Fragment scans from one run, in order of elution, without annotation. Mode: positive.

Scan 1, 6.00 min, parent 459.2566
459.253	100
241.139	20
193.125	19
98.887	18
415.156	18
413.750	18
456.240	18
141.128	17
457.314	17
365.219	17
396.152	16
187.145	16
222.814	16
337.108	16
341.090	16
379.146	16
313.210	15
419.707	15
259.155	15
329.183	15
381.964	15
439.274	15

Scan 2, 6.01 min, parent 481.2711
481.264	100
479.271	24
199.169	22
462.290	20
392.666	15
135.118	15
460.277	14
227.127	14
276.137	14
431.268	14
133.100	13
475.153	13
308.036	13
459.065	13
326.883	13
258.134	12
461.332	12
379.161	12
471.247	12
151.113	11
459.248	11
307.198	11

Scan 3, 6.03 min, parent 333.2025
333.201	100
268.142	55
245.062	45
331.179	44
105.038	40
227.194	40
165.133	37
290.237	37
300.047	37
315.197	36
211.859	34
198.156	33
92.925	31
223.097	30
149.058	29
326.361	29
139.146	28
326.696	26
331.241	25
269.275	23
270.874	21
239.242	19

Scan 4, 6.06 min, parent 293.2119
291.194	100
95.050	81
151.118	77
193.120	66
141.092	64
177.122	61
211.112	59
248.985	59
251.987	59
229.188	54
275.206	54
139.114	53
217.969	51
131.082	50
216.010	50
231.108	50
122.064	46
99.081	45
160.133	45
248.184	39
231.141	38
245.071	32

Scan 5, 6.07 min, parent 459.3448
282.274	100
416.228	32
356.192	30
443.325	29
200.082	26
203.101	26
111.041	25
223.135	25
176.087	25
400.701	25
437.066	25
338.668	24
140.106	23
375.708	23
440.217	23
443.254	23
237.138	23
282.003	23
434.241	22
444.285	22
267.164	22
457.352	22

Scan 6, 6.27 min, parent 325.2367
325.234	100
285.278	30
309.253	30
229.220	28
310.286	24
184.205	23
301.887	23
267.271	22
193.045	21
216.809	21
229.070	21
323.211	21
264.171	20
216.182	19
123.113	19
322.196	19
308.253	18
219.207	18
265.266	17
303.272	17
239.895	16
307.226	16

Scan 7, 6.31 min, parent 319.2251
319.223	100
301.206	57
317.210	44
254.740	41
121.096	40
141.093	36
316.330	35
317.318	34
290.238	31
317.176	29
279.190	25
301.142	24
191.137	23
190.793	22
166.051	10
121.140	9

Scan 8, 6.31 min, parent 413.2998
185.092	100
203.103	69
186.090	55
411.271	52
371.176	52
413.301	47
155.084	40
141.020	37
227.195	35
181.129	35
166.082	33
238.145	33
411.314	33
175.112	31
351.267	31
296.292	30
411.786	30
151.075	29
373.202	29
227.057	28
126.076	27
355.154	26

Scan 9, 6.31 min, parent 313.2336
313.236	100
286.787	15
105.035	14
135.043	14
240.090	13
267.310	13
295.234	13
277.218	13
125.058	12
136.118	12
278.206	11
223.142	10
247.211	10
183.135	10
296.168	10
311.189	10
199.034	10

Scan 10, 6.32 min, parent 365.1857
345.202	100
363.229	100
351.185	93
291.155	91
267.212	89
329.249	87
324.047	80
274.794	77
363.272	71
277.108	70
236.027	68
251.144	68
344.684	68
354.213	68
345.265	64
325.139	62
340.356	62
357.668	59
349.178	55
113.132	50
243.892	50
181.070	46

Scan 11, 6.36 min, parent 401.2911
283.262	100
339.280	61
377.852	60
188.895	51
362.118	51
361.668	50
359.215	47
383.281	47
282.290	45
231.917	40
399.228	40
134.110	39
97.029	37
327.149	37
270.239	35
372.194	35
282.263	33
369.259	32
248.787	31
245.190	30
313.274	30
385.278	29

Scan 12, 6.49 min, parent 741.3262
399.179	100
400.182	50
142.938	27
401.178	25
365.142	16
738.426	13
171.118	10
472.200	10
421.271	10
693.085	9
212.239	9
157.096	8
282.161	8
505.267	8
296.230	8
738.953	8
400.232	8
403.184	8
702.417	8
233.140	8
248.288	8
395.263	8

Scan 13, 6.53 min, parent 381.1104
381.111	100
187.232	46
165.074	43
311.852	42
313.326	42
152.956	40
291.191	40
163.078	37
341.214	35
379.165	35
322.296	32
361.315	31
321.785	30
157.082	28
297.233	28
340.237	28
379.137	28
379.289	25
316.155	19
344.151	18

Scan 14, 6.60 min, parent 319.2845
317.205	100
257.218	37
151.100	36
301.228	34
259.845	32
115.069	25
303.232	24
261.185	22
114.922	22
315.880	20
240.815	18

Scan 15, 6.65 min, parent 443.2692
363.308	100
195.119	29
409.249	25
364.318	23
417.228	17
387.289	17
332.728	16
311.248	16
156.961	15
263.247	15
169.194	15
133.084	14
227.062	14
387.219	14
364.254	14
366.129	14
364.820	14
237.157	13
381.149	13
294.256	12
196.130	12
227.978	11

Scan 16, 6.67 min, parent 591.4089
591.405	100
588.661	32
589.362	24
588.006	23
544.311	21
584.276	19
543.962	17
239.147	17
319.227	17
173.126	16
492.308	16
589.015	16
260.101	16
267.140	15
255.221	14
338.225	14
342.654	14
122.110	14
271.182	14
299.265	14
445.327	14
187.999	13

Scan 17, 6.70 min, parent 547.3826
545.335	100
544.644	86
388.233	55
544.309	51
346.244	37
410.772	36
544.966	35
431.251	34
155.123	34
363.191	32
543.995	32
530.341	32
544.236	32
144.082	31
189.045	31
333.178	31
132.918	30
500.293	30
466.528	28
524.171	28
534.980	28
408.319	28

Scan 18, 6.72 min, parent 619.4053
619.400	100
610.880	24
616.392	20
256.232	19
584.344	19
311.283	19
617.692	19
428.282	18
137.100	18
255.239	17
373.170	17
521.291	17
310.168	16
573.650	16
617.316	15
164.107	15
449.242	15
531.341	15
617.412	15
323.133	14
390.303	14
432.965	14

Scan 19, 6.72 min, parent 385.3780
385.379	100
324.325	34
383.203	13
326.325	12
325.327	8
243.016	6
367.662	6
287.697	5
315.130	5
305.248	5
306.369	5
202.149	5
259.171	4
345.238	4
149.063	4
184.098	4
203.181	4
212.813	4
310.304	4
121.081	4
265.778	4
218.086	4

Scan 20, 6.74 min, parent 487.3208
487.320	100
407.335	62
485.298	26
446.209	25
122.103	20
184.143	20
345.082	17
445.218	16
358.317	16
240.148	15
470.323	15
305.248	15
202.964	14
258.265	14
455.285	14
244.983	14
395.716	14
420.177	14
301.041	13
352.322	13
408.334	13
177.111	13

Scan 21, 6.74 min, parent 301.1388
301.141	100
143.109	36
108.089	32
257.242	32
182.201	30
191.177	27
224.269	26
299.155	26
221.150	24
281.231	21
196.185	19
230.134	15

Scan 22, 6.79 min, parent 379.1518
379.152	100
377.245	11
281.141	10
352.159	9
308.767	8
227.128	7
361.195	7
238.891	7
337.768	7
359.208	6
304.161	6
349.233	6
364.326	6
361.278	5
361.237	5
377.288	5
375.932	5
285.217	4
377.207	4
352.327	3
301.079	3
312.806	3

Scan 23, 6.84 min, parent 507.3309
507.329	100
446.230	7
504.326	7
238.129	6
326.203	6
353.223	6
155.068	6
227.200	6
409.997	6
450.284	6
475.307	6
204.100	6
475.808	6
405.272	6
471.260	6
473.301	6
173.052	5
504.434	5
127.035	5
435.231	5
416.739	5
330.896	5

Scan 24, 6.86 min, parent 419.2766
419.275	100
247.088	8
403.336	7
106.135	6
289.828	6
379.061	6
415.356	6
252.129	6
326.901	6
380.244	6
385.236	6
387.258	6
363.207	6
417.260	6
96.046	5
417.376	5
118.911	5
302.276	5
342.352	5
399.233	5
261.896	5
353.232	5

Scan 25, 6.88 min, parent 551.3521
551.355	100
508.318	18
188.097	16
514.317	15
549.352	14
491.470	13
287.137	13
355.713	13
426.212	12
449.285	12
528.359	12
105.067	12
156.077	12
125.053	11
161.089	11
484.221	11
548.406	11
267.218	11
281.202	11
466.263	11
163.020	11
302.158	11

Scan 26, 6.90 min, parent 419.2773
419.278	100
417.372	30
416.367	23
329.187	19
386.303	15
417.263	14
407.102	14
413.278	14
181.126	13
133.086	13
232.132	12
388.941	12
153.080	12
171.066	12
417.308	11
125.135	11
250.823	11
269.243	11
312.286	11
244.166	11
274.174	10
285.070	10

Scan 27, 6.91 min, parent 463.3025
463.304	100
191.101	19
232.128	18
408.215	18
440.724	17
461.291	17
210.116	16
316.988	16
373.725	16
405.225	16
425.181	16
431.778	15
435.803	15
117.072	15
338.742	15
278.222	14
378.205	14
331.166	14
370.733	14
178.119	13
365.140	13
430.282	13

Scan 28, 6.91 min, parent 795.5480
795.548	100
135.117	8
739.996	8
792.511	7
112.047	7
362.256	7
757.308	7
528.131	6
667.451	6
119.087	6
565.362	6
216.095	6
286.992	6
679.409	6
762.515	5
455.329	5
573.098	5
521.351	5
527.331	5
775.583	5
486.220	5
137.053	5

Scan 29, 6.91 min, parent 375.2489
373.262	100
277.115	95
209.159	77
315.671	73
337.118	73
102.102	72
261.265	70
373.232	67
373.340	65
371.846	58
171.105	55
309.905	55
371.243	52
339.222	50
227.126	48
174.055	43
337.293	42
309.131	40
211.058	27
336.179	23

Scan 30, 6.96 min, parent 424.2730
424.270	100
421.264	9
385.171	8
369.970	8
224.001	8
188.105	7
210.112	7
243.146	7
357.933	7
365.189	7
192.962	7
422.337	7
141.095	7
347.660	6
356.200	6
404.263	6
413.276	6
222.146	6
405.260	6
163.073	5
407.330	5
416.256	5

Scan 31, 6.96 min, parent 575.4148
575.413	100
337.106	11
573.347	8
227.149	8
440.885	8
532.947	7
453.724	7
323.190	7
541.372	7
534.340	7
541.852	7
573.290	7
223.159	6
438.736	6
303.161	6
389.304	6
508.783	6
234.159	5
283.180	5
311.149	5
477.089	5
163.142	5

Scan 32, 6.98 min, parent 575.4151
575.412	100
573.377	9
573.420	9
199.033	8
464.731	7
513.277	7
245.111	6
541.357	6
553.664	6
235.100	6
572.856	6
464.234	5
419.987	5
558.979	5
381.062	5
245.064	5
357.876	5
365.138	5
459.810	5
161.134	5
264.122	5
435.306	5

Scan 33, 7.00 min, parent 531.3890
531.386	100
445.184	6
488.209	6
492.343	5
212.920	5
523.253	5
470.660	5
235.904	5
392.946	5
517.943	5
220.926	5
455.651	5
462.047	5
468.379	5
322.000	4
513.349	4
331.219	4
453.322	4
492.423	4
497.320	4
515.025	4
529.308	4

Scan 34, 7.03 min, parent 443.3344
443.334	100
390.709	6
239.234	6
204.198	6
187.113	6
409.270	5
128.958	5
110.853	5
261.114	5
385.381	5
216.763	5
333.230	5
304.669	4
386.190	4
407.323	4
208.958	4
441.422	4
207.103	4
330.688	4
385.186	4
265.863	4
429.263	4

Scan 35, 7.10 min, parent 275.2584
100.116	100
205.131	75
138.118	73
235.129	70
107.070	69
273.212	64
152.949	49
194.939	36
212.250	34
131.856	9

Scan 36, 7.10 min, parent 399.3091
399.307	100
311.298	9
281.246	7
312.302	5
133.109	5
282.190	5
251.084	4
275.962	4
281.021	4
381.312	4
136.125	4
361.134	4
282.281	4
115.035	4
187.148	3
369.343	3
261.181	3
190.142	3
281.081	3
361.202	3
176.868	3
282.973	3

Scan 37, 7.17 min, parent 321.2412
321.242	100
278.784	37
281.255	33
276.178	27
145.085	26
111.092	24
285.749	19
254.289	15
319.281	15
193.236	14

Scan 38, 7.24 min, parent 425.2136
425.216	100
423.270	75
422.252	17
255.236	17
423.315	16
199.031	14
311.294	14
346.779	14
416.062	13
165.159	12
339.229	12
332.235	11
401.280	11
408.344	11
288.903	11
125.053	10
337.944	10
345.109	10
110.112	9
269.138	9
331.046	9
365.186	9

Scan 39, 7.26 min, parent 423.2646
421.298	100
420.760	79
382.246	78
133.082	77
175.107	77
240.144	75
177.111	74
413.298	72
255.218	66
325.259	66
421.345	63
165.098	62
203.175	62
119.090	60
257.237	60
250.143	57
261.149	57
387.309	57
420.311	56
421.144	56
239.150	54
421.243	54

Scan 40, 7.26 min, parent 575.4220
575.414	100
421.908	6
553.651	6
432.079	6
519.907	5
152.109	5
467.286	5
368.254	5
549.320	5
526.252	5
369.313	5
297.203	5
199.093	5
285.275	4
310.357	4
469.530	4
554.000	4
373.229	4
398.867	4
490.822	4
226.964	4
513.297	4

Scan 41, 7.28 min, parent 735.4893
735.488	100
733.462	14
507.277	8
295.230	8
648.891	7
714.065	7
699.903	7
731.417	7
464.121	6
713.411	6
610.797	6
334.929	6
423.263	6
155.064	6
427.220	6
183.103	6
313.254	6
262.115	5
382.238	5
127.073	5
510.281	5
438.362	5

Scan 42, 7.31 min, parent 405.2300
325.269	100
326.272	20
405.232	20
258.143	16
314.236	15
202.174	14
259.142	14
263.108	13
389.261	12
234.107	11
400.418	11
325.086	11
149.060	10
324.110	9
403.281	9
327.270	9
337.095	9
291.218	8
163.017	8
362.338	8
279.135	7
283.214	6

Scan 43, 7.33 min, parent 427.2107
427.208	100
425.217	19
121.965	17
424.787	16
143.100	13
163.155	13
312.299	13
420.458	12
179.071	12
310.206	12
385.153	11
179.197	11
369.056	11
396.719	11
142.941	10
345.294	10
158.967	10
264.233	10
421.344	10
181.203	9
254.149	9
347.249	9

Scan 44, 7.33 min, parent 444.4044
444.403	100
311.295	44
312.294	20
165.095	17
265.289	15
423.283	14
428.800	12
115.875	12
356.907	11
403.439	11
285.802	11
308.959	11
442.389	11
219.140	11
369.301	11
311.234	10
164.079	10
81.889	10
267.153	10
196.989	9
288.115	9
325.309	9

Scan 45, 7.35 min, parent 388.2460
388.244	100
386.194	14
316.106	13
142.004	12
325.338	12
216.098	11
267.143	11
256.092	11
386.244	11
242.213	10
293.291	10
196.021	10
245.221	9
246.145	9
367.342	9
334.772	8

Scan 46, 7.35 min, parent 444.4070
311.294	100
166.084	66
269.252	66
338.310	66
241.167	64
276.959	64
312.295	64
414.075	60
425.333	60
149.136	57
427.330	53
163.114	51
214.043	47
264.826	47
442.359	47
211.161	46
235.825	44
337.216	44
411.305	44
240.232	43
369.229	41
257.285	40

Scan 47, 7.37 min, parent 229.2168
229.214	100
227.137	20
210.191	19
107.094	16
117.091	16
131.100	15
209.162	15
148.844	14
213.150	13
125.004	13
103.077	12
222.218	12
97.075	12
145.123	12
187.167	12
191.180	12
97.061	11

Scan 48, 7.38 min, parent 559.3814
559.381	100
181.133	57
383.298	48
311.297	30
413.287	29
458.966	28
171.108	28
286.267	27
414.297	27
127.098	26
216.918	26
538.832	24
185.080	23
385.306	23
480.369	23
556.443	23
557.142	23
293.185	22
519.321	22
557.380	22
557.725	22
331.179	21

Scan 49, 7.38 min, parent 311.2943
280.161	100
95.087	89
150.137	84
229.212	79
139.948	70
177.172	65
277.273	65
269.272	60
275.275	58
223.856	56
309.138	54
251.238	51
283.167	28
288.159	11

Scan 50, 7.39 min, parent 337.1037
337.103	100
134.936	41
261.117	41
254.248	35
165.082	34
295.220	24
308.236	24
335.209	22
307.900	17
321.308	14
291.215	10
335.106	8

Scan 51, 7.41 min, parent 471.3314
471.332	100
469.317	58
389.301	48
177.167	46
372.256	46
314.205	45
287.163	45
436.163	45
424.233	42
151.096	40
292.926	38
469.258	38
286.190	36
403.127	36
409.200	35
126.063	34
283.140	33
105.071	32
175.112	30
427.112	29
294.147	28
130.904	27

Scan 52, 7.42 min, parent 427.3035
427.299	100
347.313	42
348.311	34
347.364	25
150.076	23
369.251	22
109.062	20
365.273	20
425.324	20
189.163	19
355.273	19
268.205	19
402.908	19
185.087	18
151.097	18
247.251	18
311.213	17
249.139	16
133.086	15
336.774	15
425.209	15
409.382	15

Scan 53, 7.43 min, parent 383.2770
383.273	100
381.297	29
118.946	24
183.105	23
367.379	21
340.194	21
381.261	21
312.148	15
363.324	15
321.161	14
378.356	13
153.087	10
184.003	8

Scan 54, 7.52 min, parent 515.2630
515.257	100
482.309	16
513.313	10
171.105	8
492.779	8
482.812	7
483.326	7
481.376	7
88.994	7
256.101	6
303.196	6
411.300	6
189.149	6
237.067	6
513.349	6
244.930	5
512.389	5
466.312	5
513.426	5
257.092	5
339.019	5
468.360	5

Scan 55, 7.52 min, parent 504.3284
502.352	100
482.272	59
493.845	55
135.084	51
487.347	51
493.338	51
375.214	50
486.350	49
121.102	48
308.221	48
365.131	48
494.336	47
501.847	47
461.246	45
501.297	45
501.366	45
249.182	43
394.070	43
151.081	42
311.209	42
225.110	41
352.243	41

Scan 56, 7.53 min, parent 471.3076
391.339	100
392.351	42
471.308	39
391.178	30
437.760	28
155.175	26
195.122	26
318.022	26
329.309	26
453.331	26
177.113	26
212.131	26
374.035	26
180.962	24
285.280	24
207.105	23
281.237	23
294.938	23
425.804	23
468.795	23
415.269	22
125.133	22

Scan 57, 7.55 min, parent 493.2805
413.320	100
490.302	45
414.333	44
412.051	27
468.782	25
119.089	24
449.481	24
187.033	23
461.280	22
468.287	21
313.262	21
460.286	20
457.321	20
460.810	20
456.249	19
399.426	18
490.264	18
415.323	17
311.198	16
413.470	16
491.326	16
149.133	16

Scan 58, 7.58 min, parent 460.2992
457.302	100
95.088	52
458.345	52
449.815	46
414.297	37
203.092	36
309.120	36
457.356	35
458.310	35
349.277	34
441.341	34
126.840	33
314.201	33
434.253	33
440.230	31
135.059	30
349.252	30
445.344	30
458.430	28
340.318	27
422.390	27
449.339	27

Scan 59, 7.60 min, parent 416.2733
416.270	100
394.206	14
364.265	14
199.124	13
413.322	13
174.904	12
195.075	11
141.052	11
375.195	11
313.201	10
319.249	10
413.241	10
283.264	9
171.188	9
304.251	9
375.982	9
405.272	9
281.842	9
284.357	9
377.122	9
382.338	9
177.114	8

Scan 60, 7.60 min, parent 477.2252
477.223	100
475.322	9
366.114	9
396.786	8
319.217	8
441.538	8
241.254	7
350.252	7
279.067	7
416.074	7
353.261	6
408.251	6
470.276	6
358.695	6
461.341	6
443.921	6
440.355	5
474.319	5
461.397	4
257.121	4
323.230	4
385.442	4

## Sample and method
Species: Homo sapiens
Mass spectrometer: maXis
Extract: ethanol-water (1:1)
Material: skin swab
Clinical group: healthy
Method: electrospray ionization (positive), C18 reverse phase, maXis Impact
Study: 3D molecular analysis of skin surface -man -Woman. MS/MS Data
